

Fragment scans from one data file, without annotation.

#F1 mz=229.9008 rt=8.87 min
61.9879: 4, 115.9207: 100, 116.9285: 4, 144.9235: 41, 217.9010: 7

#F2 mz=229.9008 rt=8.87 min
61.9879: 3, 115.9207: 100, 116.9285: 4, 144.9235: 41, 217.9010: 7

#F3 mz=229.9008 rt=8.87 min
115.9207: 100, 144.9235: 42, 217.9010: 7

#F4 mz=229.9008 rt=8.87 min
115.9207: 100, 144.9234: 41

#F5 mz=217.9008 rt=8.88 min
115.9207: 34, 132.9234: 100, 159.8598: 9, 217.9006: 7

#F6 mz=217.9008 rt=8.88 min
115.9208: 33, 132.9235: 100, 159.8601: 9, 217.9009: 8

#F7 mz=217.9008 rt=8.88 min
115.9207: 26, 132.9235: 100, 159.8601: 10, 171.8852: 8, 217.9008: 7

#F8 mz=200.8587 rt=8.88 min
99.9258: 47, 115.9207: 5, 116.9208: 8, 180.9908: 1, 200.8590: 100

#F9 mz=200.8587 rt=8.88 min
99.9258: 41, 115.9207: 8, 116.9208: 8, 180.9905: 6, 200.8591: 100

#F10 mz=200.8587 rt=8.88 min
198.8640: 11, 200.8587: 100

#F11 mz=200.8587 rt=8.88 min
99.9258: 42, 115.9206: 5, 116.9208: 7, 180.9906: 1, 200.8591: 100

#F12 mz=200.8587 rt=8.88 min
99.9258: 44, 115.9207: 8, 116.9208: 9, 180.9905: 5, 200.8591: 100

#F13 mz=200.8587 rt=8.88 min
99.9258: 32, 115.9206: 6, 116.9208: 8, 180.9907: 8, 200.8592: 100

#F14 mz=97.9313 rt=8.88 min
97.9312: 100

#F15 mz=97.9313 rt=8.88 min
97.9313: 100

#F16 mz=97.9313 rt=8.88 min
97.9312: 100

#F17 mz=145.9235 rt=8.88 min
99.9257: 17, 113.9262: 5, 115.9207: 100, 116.9209: 12, 116.9284: 41,
117.9285: 5, 132.9234: 4

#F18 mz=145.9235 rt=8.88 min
61.9879: 7, 115.9207: 36, 116.9209: 100

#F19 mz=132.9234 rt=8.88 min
115.9208: 100, 132.9234: 10

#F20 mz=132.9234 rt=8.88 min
115.9208: 100, 132.9235: 10

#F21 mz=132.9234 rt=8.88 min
115.9208: 100, 132.9235: 10

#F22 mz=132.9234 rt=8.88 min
115.9207: 100, 132.9234: 10

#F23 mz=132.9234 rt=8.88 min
115.9205: 100, 132.9231: 9

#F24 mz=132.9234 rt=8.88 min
115.9207: 100, 132.9233: 10

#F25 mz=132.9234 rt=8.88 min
115.9207: 100, 132.9233: 9

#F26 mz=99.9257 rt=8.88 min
97.9312: 6, 99.9257: 100

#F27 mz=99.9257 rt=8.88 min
99.9258: 100

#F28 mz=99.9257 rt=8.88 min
99.9257: 100

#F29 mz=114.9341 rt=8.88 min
97.9313: 19, 99.9258: 13, 114.9342: 100

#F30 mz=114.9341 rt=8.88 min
97.9313: 18, 99.9258: 12, 114.9341: 100
